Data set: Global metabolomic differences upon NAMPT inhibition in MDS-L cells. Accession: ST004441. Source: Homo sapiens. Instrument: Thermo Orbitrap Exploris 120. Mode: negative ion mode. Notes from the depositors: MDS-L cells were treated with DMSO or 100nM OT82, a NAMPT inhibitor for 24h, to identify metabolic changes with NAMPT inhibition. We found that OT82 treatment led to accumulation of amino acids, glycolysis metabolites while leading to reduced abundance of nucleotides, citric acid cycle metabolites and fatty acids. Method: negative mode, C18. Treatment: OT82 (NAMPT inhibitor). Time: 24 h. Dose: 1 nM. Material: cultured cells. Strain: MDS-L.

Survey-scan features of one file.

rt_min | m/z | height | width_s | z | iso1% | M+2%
3.74 | 207.106 | 8.3e4 | 4 | - | - | -
3.74 | 299.114 | 8.0e4 | 4 | - | - | -
3.74 | 153.032 | 6.6e4 | 1 | - | - | -
3.74 | 269.103 | 6.6e4 | 4 | - | - | -
3.74 | 343.140 | 6.4e4 | 4 | - | - | -
3.74 | 859.534 | 6.3e4 | 3 | - | - | -
3.74 | 333.156 | 5.1e4 | 5 | - | - | -
3.74 | 227.056 | 4.8e4 | 5 | - | - | -
3.74 | 288.966 | 3.6e4 | 3 | - | - | -
3.75 | 100.934 | 3.7e5 | 5 | - | - | -
3.75 | 129.056 | 3.5e5 | 5 | - | - | -
3.75 | 131.035 | 2.7e5 | 5 | - | - | -
3.75 | 143.071 | 1.9e5 | 5 | - | - | -
3.75 | 227.093 | 1.8e5 | 3 | - | - | -
3.75 | 345.028 | 1.4e5 | 2 | - | - | -
3.75 | 240.077 | 1.3e5 | 4 | - | - | -
3.75 | 157.886 | 1.2e5 | 2 | - | - | -
3.75 | 303.109 | 1.2e5 | 3 | - | - | -
3.75 | 247.119 | 9.3e4 | 3 | - | - | -
3.75 | 181.014 | 8.3e4 | 4 | - | - | -
3.75 | 136.862 | 8.2e4 | 3 | - | - | -
3.75 | 301.093 | 8.0e4 | 3 | - | - | -
3.75 | 377.299 | 7.9e4 | 3 | - | - | -
3.75 | 146.046 | 7.9e4 | 2 | - | - | -
3.75 | 139.038 | 7.8e4 | 3 | - | - | -
3.75 | 303.145 | 7.5e4 | 3 | - | - | -
3.75 | 317.161 | 7.4e4 | 4 | - | - | -
3.75 | 169.051 | 6.9e4 | 3 | - | - | -
3.75 | 144.067 | 5.9e4 | 3 | - | - | -
3.75 | 453.271 | 5.8e4 | 2 | - | - | -
3.75 | 348.203 | 5.5e4 | 3 | - | - | -
3.75 | 261.134 | 5.0e4 | 5 | - | - | -
3.75 | 468.289 | 4.6e4 | 5 | - | - | -
3.75 | 317.088 | 4.3e4 | 2 | - | - | -
3.75 | 898.490 | 4.0e4 | 9 | - | - | -
3.75 | 473.385 | 3.4e5 | 3 | 1 | 29 | -
3.75 | 175.061 | 3.4e5 | 2 | - | - | -
3.75 | 210.044 | 3.3e5 | 1 | - | - | -
3.75 | 94.981 | 3.2e5 | 2 | - | - | -
3.75 | 201.077 | 3.0e5 | 4 | - | - | -
3.75 | 883.534 | 2.8e5 | 2 | 1 | 46 | -
3.75 | 203.056 | 2.5e5 | 2 | - | - | -
3.75 | 187.061 | 2.3e5 | 4 | - | - | -
3.75 | 285.083 | 2.2e5 | 3 | - | - | -
3.75 | 365.164 | 2.1e5 | 4 | - | - | -
3.75 | 259.082 | 1.8e5 | 3 | - | - | -
3.75 | 189.077 | 1.8e5 | 2 | - | - | -
3.75 | 189.040 | 1.7e5 | 3 | - | - | -
3.75 | 229.072 | 1.6e5 | 3 | - | - | -
3.75 | 243.087 | 1.6e5 | 3 | - | - | -
3.75 | 215.056 | 1.6e5 | 3 | - | - | -
3.75 | 247.082 | 1.5e5 | 3 | - | - | -
3.75 | 140.986 | 1.4e5 | 3 | - | - | -
3.75 | 425.185 | 1.4e5 | 5 | - | - | -
3.75 | 171.066 | 1.3e5 | 3 | - | - | -
3.75 | 129.019 | 1.3e5 | 2 | - | - | -
3.75 | 594.376 | 1.1e5 | 4 | - | - | -
3.75 | 377.290 | 1.1e5 | 3 | 1 | 32 | -
3.75 | 807.503 | 1.1e5 | 2 | - | - | -
3.75 | 248.582 | 1.1e5 | 2 | - | - | -
3.75 | 133.051 | 9.8e4 | 2 | - | - | -
3.75 | 163.040 | 9.6e4 | 3 | - | - | -
3.75 | 143.035 | 9.1e4 | 3 | - | - | -
3.75 | 219.087 | 9.0e4 | 4 | - | - | -
3.75 | 275.114 | 8.8e4 | 3 | - | - | -
3.75 | 876.506 | 8.1e4 | 3 | 1 | 56 | -
3.75 | 281.249 | 7.8e4 | 4 | - | - | -
3.75 | 127.077 | 7.1e4 | 4 | - | - | -
3.75 | 347.135 | 6.9e4 | 2 | - | - | -
3.75 | 285.134 | 6.9e4 | 4 | - | - | -
3.75 | 418.344 | 6.7e4 | 4 | - | - | -
3.75 | 245.139 | 6.2e4 | 4 | - | - | -
3.75 | 367.215 | 6.0e4 | 5 | - | - | -
3.75 | 213.041 | 6.0e4 | 2 | - | - | -
3.75 | 345.119 | 5.9e4 | 2 | - | - | -
3.75 | 233.067 | 5.9e4 | 4 | - | - | -
3.75 | 302.981 | 5.5e4 | 3 | - | - | -
3.75 | 275.077 | 5.4e4 | 2 | - | - | -
3.75 | 169.087 | 5.4e4 | 5 | - | - | -
3.75 | 104.954 | 4.5e4 | 3 | - | - | -
3.75 | 173.009 | 4.2e4 | 3 | - | - | -
3.76 | 134.866 | 3.8e5 | 10 | - | - | -
3.76 | 887.565 | 3.7e5 | 2 | 1 | 52 | 20
3.76 | 259.119 | 3.2e5 | 3 | - | - | -
3.76 | 299.099 | 3.0e5 | 19 | - | - | -
3.76 | 273.098 | 2.8e5 | 3 | - | - | -
3.76 | 103.004 | 2.7e5 | 3 | - | - | -
3.76 | 83.025 | 2.6e5 | 1 | - | - | -
3.76 | 179.035 | 2.5e5 | 2 | - | - | -
3.76 | 257.103 | 2.3e5 | 4 | - | - | -
3.76 | 788.545 | 2.2e5 | 3 | 1 | 48 | -
3.76 | 863.566 | 2.2e5 | 2 | 1 | 53 | -
3.76 | 885.550 | 2.1e5 | 2 | 1 | 63 | -
3.76 | 168.034 | 2.1e5 | 2 | - | - | -
3.76 | 152.986 | 2.1e5 | 2 | - | - | -
3.76 | 217.072 | 1.9e5 | 4 | - | - | -
3.76 | 833.519 | 1.9e5 | 2 | 1 | 81 | -
3.76 | 213.077 | 1.7e5 | 3 | - | - | -
3.76 | 287.114 | 1.6e5 | 3 | - | - | -
3.76 | 231.124 | 1.5e5 | 2 | - | - | -
3.76 | 229.108 | 1.5e5 | 4 | - | - | -
3.76 | 255.088 | 1.5e5 | 3 | - | - | -
3.76 | 261.098 | 1.4e5 | 2 | - | - | -
3.76 | 241.108 | 1.3e5 | 4 | - | - | -
3.76 | 861.549 | 1.2e5 | 1 | - | - | -
3.76 | 201.040 | 1.2e5 | 3 | - | - | -
3.76 | 289.129 | 1.2e5 | 3 | - | - | -
3.76 | 245.067 | 1.2e5 | 2 | - | - | -
3.76 | 154.966 | 1.1e5 | 2 | - | - | -
3.76 | 79.030 | 1.1e5 | 2 | - | - | -
3.76 | 331.140 | 1.1e5 | 4 | - | - | -
3.76 | 102.020 | 1.1e5 | 2 | - | - | -
3.76 | 170.007 | 1.0e5 | 2 | - | - | -
3.76 | 317.124 | 9.9e4 | 4 | - | - | -
3.76 | 257.139 | 9.4e4 | 4 | - | - | -
3.76 | 373.023 | 8.5e4 | 2 | - | - | -
3.76 | 577.432 | 8.3e4 | 2 | - | - | -
3.76 | 372.294 | 8.2e4 | 4 | - | - | -
3.76 | 579.357 | 7.8e4 | 2 | - | - | -
3.76 | 145.087 | 7.4e4 | 4 | - | - | -
3.76 | 909.549 | 7.3e4 | 2 | - | - | -
3.76 | 331.176 | 7.2e4 | 3 | - | - | -
3.76 | 333.119 | 7.2e4 | 3 | - | - | -
3.76 | 329.161 | 7.0e4 | 5 | - | - | -
3.76 | 132.030 | 7.0e4 | 3 | - | - | -
3.76 | 257.067 | 6.9e4 | 2 | - | - | -
3.76 | 85.004 | 6.8e4 | 5 | - | - | -
3.76 | 299.150 | 6.8e4 | 4 | - | - | -
3.76 | 237.098 | 6.7e4 | 3 | - | - | -
3.76 | 329.124 | 6.6e4 | 3 | - | - | -
3.76 | 287.150 | 6.5e4 | 4 | - | - | -
3.76 | 345.155 | 6.2e4 | 7 | - | - | -
3.76 | 275.150 | 6.1e4 | 4 | - | - | -
3.76 | 130.051 | 6.0e4 | 2 | - | - | -
3.76 | 171.048 | 6.0e4 | 9 | - | - | -
3.76 | 69.009 | 5.8e4 | 5 | - | - | -
3.76 | 99.045 | 5.8e4 | 10 | - | - | -
3.76 | 286.987 | 5.6e4 | 4 | - | - | -
3.76 | 313.129 | 5.6e4 | 6 | - | - | -
3.76 | 211.098 | 5.5e4 | 4 | - | - | -
3.76 | 130.957 | 5.3e4 | 5 | - | - | -
3.76 | 383.317 | 5.2e4 | 2 | - | - | -
3.76 | 407.266 | 5.0e4 | 3 | - | - | -
3.76 | 315.018 | 5.0e4 | 2 | - | - | -
3.76 | 361.150 | 4.9e4 | 2 | - | - | -
3.76 | 207.030 | 4.4e4 | 3 | - | - | -
3.76 | 860.539 | 4.2e4 | 1 | - | - | -
3.76 | 285.207 | 4.0e4 | 4 | - | - | -
3.76 | 142.051 | 3.7e4 | 1 | - | - | -
3.76 | 79.957 | 3.7e4 | 2 | - | - | -
3.76 | 227.961 | 2.5e5 | 1 | - | - | -
3.76 | 138.971 | 2.2e5 | 1 | - | - | -
3.76 | 273.134 | 2.2e5 | 3 | - | - | -
3.76 | 137.036 | 2.0e5 | 4 | - | - | -
3.76 | 121.030 | 1.9e5 | 5 | - | - | -
3.76 | 210.038 | 1.8e5 | 1 | - | - | -
3.76 | 185.082 | 1.6e5 | 4 | - | - | -
3.76 | 185.043 | 1.4e5 | 3 | - | - | -
3.76 | 243.124 | 1.4e5 | 4 | - | - | -
3.76 | 366.222 | 1.4e5 | 3 | - | - | -
3.76 | 116.035 | 1.3e5 | 1 | - | - | -
3.76 | 217.108 | 1.3e5 | 4 | - | - | -
3.76 | 271.119 | 1.2e5 | 3 | - | - | -
3.76 | 516.391 | 1.1e5 | 5 | 1 | 43 | -
3.76 | 301.129 | 1.0e5 | 3 | - | - | -
3.76 | 170.046 | 1.0e5 | 2 | - | - | -
3.76 | 289.093 | 9.9e4 | 4 | - | - | -
3.76 | 260.971 | 9.4e4 | 2 | - | - | -
3.76 | 185.046 | 9.0e4 | 2 | - | - | -
3.76 | 315.145 | 8.9e4 | 4 | - | - | -
3.76 | 850.490 | 8.5e4 | 3 | - | - | -
3.76 | 158.082 | 8.2e4 | 2 | - | - | -
3.76 | 227.202 | 8.2e4 | 5 | - | - | -
3.76 | 271.082 | 8.2e4 | 4 | - | - | -
3.76 | 184.916 | 8.2e4 | 4 | - | - | -
3.76 | 367.358 | 8.1e4 | 3 | - | - | -
3.76 | 315.109 | 7.6e4 | 4 | - | - | -
3.76 | 246.106 | 7.0e4 | 2 | - | - | -
3.76 | 242.958 | 6.8e4 | 2 | - | - | -
3.76 | 459.045 | 6.3e4 | 1 | - | - | -
3.76 | 156.001 | 6.3e4 | 2 | - | - | -
3.76 | 357.192 | 5.7e4 | 2 | - | - | -
3.76 | 316.997 | 5.6e4 | 2 | - | - | -
3.76 | 838.559 | 5.5e4 | 2 | - | - | -
3.76 | 183.066 | 5.3e4 | 5 | - | - | -
3.76 | 761.516 | 5.2e4 | 3 | - | - | -
3.76 | 202.929 | 5.1e4 | 2 | - | - | -
3.76 | 253.217 | 5.0e4 | 5 | - | - | -
3.76 | 811.532 | 4.4e4 | 3 | - | - | -
3.76 | 255.124 | 4.3e4 | 4 | - | - | -
3.76 | 319.140 | 4.2e4 | 2 | - | - | -
3.76 | 343.176 | 4.0e4 | 2 | - | - | -
3.76 | 167.071 | 3.9e4 | 4 | - | - | -
3.76 | 111.009 | 3.5e4 | 2 | - | - | -
3.77 | 341.109 | 1.4e5 | 2 | - | - | -
3.77 | 161.936 | 1.3e5 | 2 | - | - | -
3.77 | 116.972 | 1.2e5 | 11 | - | - | -
3.77 | 401.130 | 1.1e5 | 1 | - | - | -
3.77 | 449.294 | 1.1e5 | 4 | - | - | -
3.77 | 535.413 | 1.0e5 | 2 | - | - | -
3.77 | 256.236 | 9.6e4 | 15 | - | - | -
3.77 | 403.325 | 9.0e4 | 3 | - | - | -
3.77 | 687.579 | 8.4e4 | 2 | - | - | -
3.77 | 233.103 | 6.5e4 | 5 | - | - | -
3.77 | 688.492 | 6.5e4 | 2 | - | - | -
3.77 | 387.114 | 5.9e4 | 2 | - | - | -
3.77 | 157.871 | 5.0e4 | 4 | - | - | -
3.77 | 417.213 | 4.6e4 | 2 | - | - | -
3.77 | 409.311 | 4.6e4 | 1 | - | - | -
3.77 | 373.187 | 4.5e4 | 4 | - | - | -
3.77 | 768.532 | 4.3e4 | 2 | - | - | -
3.77 | 500.278 | 3.1e5 | 3 | 1 | 26 | -
3.77 | 167.837 | 2.6e5 | 1 | - | - | -
3.77 | 169.834 | 2.1e5 | 2 | - | - | -
3.77 | 144.924 | 1.1e5 | 4 | - | - | -
3.77 | 199.098 | 8.6e4 | 4 | - | - | -
3.77 | 411.170 | 8.5e4 | 2 | - | - | -
3.77 | 746.513 | 8.0e4 | 2 | - | - | -
3.77 | 714.508 | 7.0e4 | 3 | - | - | -
3.77 | 377.085 | 6.4e4 | 2 | - | - | -
3.77 | 213.113 | 5.0e4 | 2 | - | - | -
3.77 | 101.934 | 4.5e4 | 6 | - | - | -
3.77 | 393.374 | 4.0e4 | 2 | - | - | -
3.77 | 267.072 | 3.2e4 | 2 | - | - | -
3.77 | 748.529 | 2.7e5 | 3 | 1 | 46 | -
3.77 | 764.524 | 1.9e5 | 2 | 1 | 43 | -
3.77 | 760.513 | 1.2e5 | 3 | - | - | -
3.77 | 733.550 | 6.5e4 | 3 | - | - | -
3.77 | 812.545 | 5.6e4 | 3 | - | - | -
3.77 | 301.166 | 4.9e4 | 6 | - | - | -
3.78 | 816.576 | 3.5e5 | 3 | 1 | 48 | -
3.78 | 778.560 | 2.1e5 | 3 | 1 | 47 | 18
3.78 | 826.560 | 1.7e5 | 3 | 1 | 48 | -
3.78 | 720.498 | 1.3e5 | 3 | 1 | 43 | -
3.78 | 802.560 | 1.3e5 | 3 | - | - | -
3.78 | 844.608 | 1.2e5 | 3 | 1 | 49 | -
3.78 | 738.508 | 1.2e5 | 2 | 1 | 55 | -
3.78 | 866.592 | 1.0e5 | 2 | 1 | 55 | -
3.78 | 810.529 | 9.5e4 | 4 | - | - | -
3.78 | 786.529 | 5.4e4 | 2 | - | - | -
3.78 | 167.033 | 5.4e4 | 1 | - | - | -
3.78 | 802.598 | 3.5e4 | 2 | - | - | -
3.78 | 823.562 | 3.3e4 | 2 | - | - | -
3.78 | 582.378 | 3.1e4 | 2 | - | - | -
3.78 | 790.560 | 2.9e4 | 1 | - | - | -
3.78 | 272.883 | 2.0e5 | 1 | - | - | -
3.78 | 804.576 | 2.0e5 | 3 | 1 | 44 | -
3.78 | 761.581 | 1.6e5 | 3 | 1 | 41 | -
3.78 | 208.935 | 9.1e4 | 2 | - | - | -
3.78 | 747.566 | 6.4e4 | 3 | - | - | -
3.78 | 131.071 | 6.2e4 | 4 | - | - | -
3.78 | 871.691 | 6.0e4 | 2 | - | - | -
3.78 | 868.607 | 5.8e4 | 2 | 1 | 51 | -
3.78 | 210.931 | 5.2e4 | 2 | - | - | -
3.78 | 775.561 | 4.4e4 | 2 | - | - | -
3.78 | 830.592 | 4.1e4 | 2 | - | - | -
3.78 | 804.612 | 4.0e4 | 2 | - | - | -
3.79 | 464.375 | 2.0e5 | 2 | 1 | 35 | -
3.79 | 155.874 | 1.6e5 | 3 | - | - | -
3.79 | 75.009 | 1.4e5 | 4 | - | - | -
3.79 | 201.113 | 1.3e5 | 5 | - | - | -
3.79 | 164.929 | 1.3e5 | 2 | - | - | -
3.79 | 801.576 | 6.2e4 | 2 | - | - | -
3.79 | 461.375 | 5.0e4 | 2 | - | - | -
3.79 | 122.025 | 4.3e4 | 1 | - | - | -
3.79 | 146.966 | 3.5e5 | 2 | - | - | -
3.79 | 174.002 | 2.2e5 | 1 | - | - | -
3.79 | 201.026 | 2.1e5 | 2 | - | - | -
3.79 | 223.020 | 2.0e5 | 2 | - | - | -
3.79 | 156.912 | 1.8e5 | 2 | - | - | -
3.79 | 171.028 | 1.7e5 | 2 | - | - | -
3.79 | 188.018 | 1.7e5 | 1 | - | - | -
3.79 | 291.007 | 1.4e5 | 1 | - | - | -
3.79 | 182.955 | 1.3e5 | 2 | - | - | -
3.79 | 305.023 | 1.1e5 | 2 | - | - | -
3.79 | 177.968 | 1.1e5 | 2 | - | - | -
3.79 | 217.960 | 1.1e5 | 1 | - | - | -
3.79 | 138.860 | 9.4e4 | 4 | - | - | -
3.79 | 347.003 | 8.7e4 | 2 | - | - | -
3.79 | 287.994 | 8.5e4 | 1 | - | - | -
3.79 | 472.339 | 8.0e4 | 2 | - | - | -
3.79 | 209.004 | 7.8e4 | 2 | - | - | -
3.79 | 100.905 | 7.2e4 | 1 | - | - | -
3.79 | 215.129 | 7.2e4 | 4 | - | - | -
3.79 | 316.979 | 7.1e4 | 1 | - | - | -
3.79 | 803.564 | 6.8e4 | 3 | - | - | -
3.79 | 358.995 | 6.5e4 | 1 | - | - | -
3.79 | 157.012 | 6.4e4 | 2 | - | - | -
3.79 | 187.010 | 6.3e4 | 1 | - | - | -
3.79 | 122.951 | 6.0e4 | 1 | - | - | -
3.79 | 112.923 | 5.8e4 | 1 | - | - | -
3.79 | 157.872 | 5.7e4 | 1 | - | - | -
3.79 | 129.976 | 4.9e4 | 1 | - | - | -
3.79 | 100.904 | 3.8e4 | 2 | - | - | -
3.80 | 249.841 | 4.0e5 | 1 | - | - | -
3.80 | 180.957 | 3.4e5 | 2 | - | - | -
3.80 | 156.991 | 2.9e5 | 2 | - | - | -
3.80 | 269.889 | 2.8e5 | 1 | - | - | -
3.80 | 271.888 | 2.6e5 | 1 | - | - | -
3.80 | 227.794 | 2.2e5 | 1 | - | - | -
3.80 | 187.839 | 1.9e5 | 1 | - | - | -
3.80 | 189.838 | 1.8e5 | 1 | - | - | -
3.80 | 149.061 | 1.6e5 | 1 | - | - | -
3.80 | 98.907 | 1.4e5 | 1 | - | - | -
3.80 | 433.344 | 1.4e5 | 2 | - | - | -
3.80 | 157.087 | 1.3e5 | 5 | - | - | -
3.80 | 229.145 | 1.1e5 | 2 | - | - | -
3.80 | 173.118 | 1.0e5 | 2 | - | - | -
3.80 | 136.967 | 8.8e4 | 2 | - | - | -
3.80 | 238.969 | 8.6e4 | 2 | - | - | -
3.80 | 218.958 | 7.5e4 | 1 | - | - | -
3.80 | 220.960 | 7.5e4 | 1 | - | - | -
3.80 | 315.181 | 7.0e4 | 4 | - | - | -
3.80 | 202.987 | 6.5e4 | 1 | - | - | -
3.80 | 142.975 | 6.4e4 | 2 | - | - | -
3.80 | 271.940 | 6.3e4 | 2 | - | - | -
3.80 | 225.113 | 5.7e4 | 5 | - | - | -
3.80 | 343.995 | 5.6e4 | 1 | - | - | -
3.80 | 526.294 | 5.5e4 | 3 | - | - | -
3.80 | 159.103 | 4.4e4 | 2 | - | - | -
3.80 | 138.965 | 3.8e4 | 2 | - | - | -
3.80 | 348.998 | 3.8e4 | 1 | - | - | -
3.80 | 148.907 | 3.2e4 | 2 | - | - | -
3.80 | 236.879 | 4.0e5 | 1 | - | - | -
3.80 | 238.877 | 3.5e5 | 1 | - | - | -
3.80 | 242.176 | 3.2e5 | 2 | - | - | -
3.80 | 125.899 | 3.2e5 | 3 | - | - | -
3.80 | 149.945 | 3.1e5 | 2 | - | - | -
3.80 | 216.830 | 3.0e5 | 1 | - | - | -
3.80 | 103.957 | 2.8e5 | 2 | - | - | -
3.80 | 311.169 | 2.5e5 | 2 | - | - | -
3.80 | 127.897 | 2.3e5 | 2 | - | - | -
3.80 | 199.897 | 2.1e5 | 1 | - | - | -
3.80 | 274.879 | 2.0e5 | 2 | - | - | -
3.80 | 265.148 | 2.0e5 | 2 | - | - | -
3.80 | 185.118 | 1.8e5 | 1 | - | - | -
3.80 | 89.941 | 1.7e5 | 2 | - | - | -
3.80 | 197.901 | 1.4e5 | 2 | - | - | -
3.80 | 243.160 | 1.4e5 | 1 | - | - | -
3.80 | 422.328 | 1.3e5 | 2 | - | - | -
3.80 | 187.134 | 1.0e5 | 2 | - | - | -
3.80 | 297.153 | 1.0e5 | 1 | - | - | -
3.80 | 105.955 | 9.5e4 | 2 | - | - | -
3.80 | 227.129 | 8.1e4 | 5 | - | - | -
3.80 | 240.876 | 8.0e4 | 1 | - | - | -
3.80 | 91.939 | 7.4e4 | 2 | - | - | -
3.80 | 343.213 | 6.6e4 | 2 | - | - | -
3.80 | 146.908 | 6.5e4 | 2 | - | - | -
3.80 | 122.025 | 5.7e4 | 2 | - | - | -
3.80 | 218.828 | 5.7e4 | 1 | - | - | -
3.80 | 183.103 | 5.2e4 | 2 | - | - | -
3.80 | 83.050 | 4.3e4 | 5 | - | - | -
3.80 | 88.040 | 3.3e4 | 4 | - | - | -
3.80 | 419.328 | 3.2e4 | 1 | - | - | -
3.80 | 306.077 | 3.0e4 | 3 | - | - | -
3.80 | 285.171 | 2.9e4 | 2 | - | - | -
3.81 | 238.913 | 2.2e5 | 2 | - | - | -
3.81 | 118.927 | 2.1e5 | 4 | - | - | -
3.81 | 162.931 | 2.1e5 | 1 | - | - | -
3.81 | 429.333 | 1.4e5 | 1 | - | - | -
3.81 | 174.954 | 1.2e5 | 3 | - | - | -
3.81 | 278.871 | 1.2e5 | 1 | - | - | -
3.81 | 354.852 | 1.1e5 | 1 | - | - | -
3.81 | 119.035 | 1.0e5 | 11 | - | - | -
3.81 | 199.134 | 9.4e4 | 1 | - | - | -
3.81 | 232.925 | 9.2e4 | 1 | - | - | -
3.81 | 309.174 | 6.3e4 | 1 | - | - | -
3.81 | 271.192 | 6.0e4 | 1 | - | - | -
3.81 | 514.673 | 5.6e4 | 1 | - | - | -
3.81 | 241.145 | 5.4e4 | 1 | - | - | -
3.81 | 178.874 | 5.0e4 | 1 | - | - | -
3.81 | 252.874 | 4.9e4 | 1 | - | - | -
3.81 | 142.979 | 4.7e4 | 1 | - | - | -
3.81 | 98.972 | 3.5e5 | 2 | - | - | -
3.81 | 213.150 | 3.3e5 | 1 | - | - | -
3.81 | 325.184 | 1.7e5 | 1 | - | - | -
3.81 | 316.890 | 1.3e5 | 21 | - | - | -
3.81 | 203.869 | 1.2e5 | 2 | - | - | -
3.81 | 103.004 | 1.2e5 | 4 | - | - | -
3.81 | 122.970 | 1.2e5 | 1 | - | - | -
3.81 | 285.207 | 1.1e5 | 1 | - | - | -
3.81 | 205.867 | 1.1e5 | 2 | - | - | -
3.81 | 178.945 | 1.1e5 | 2 | - | - | -
3.81 | 352.856 | 9.6e4 | 1 | - | - | -
3.81 | 154.947 | 7.8e4 | 5 | - | - | -
3.81 | 215.165 | 7.5e4 | 1 | - | - | -
3.81 | 161.914 | 7.5e4 | 1 | - | - | -
3.81 | 147.030 | 7.1e4 | 10 | - | - | -
3.81 | 163.941 | 6.6e4 | 2 | - | - | -
3.81 | 130.087 | 6.6e4 | 6 | - | - | -
3.81 | 200.945 | 6.4e4 | 2 | - | - | -
3.81 | 158.993 | 5.2e4 | 2 | - | - | -
3.81 | 290.903 | 5.0e4 | 1 | - | - | -
3.81 | 129.092 | 3.8e4 | 2 | - | - | -
3.81 | 254.961 | 3.1e4 | 2 | - | - | -
3.81 | 161.082 | 3.1e4 | 4 | - | - | -
3.81 | 164.072 | 2.6e4 | 4 | - | - | -
3.82 | 176.949 | 2.5e5 | 2 | - | - | -
3.82 | 96.976 | 2.1e5 | 2 | - | - | -
3.82 | 172.958 | 1.9e5 | 20 | - | - | -
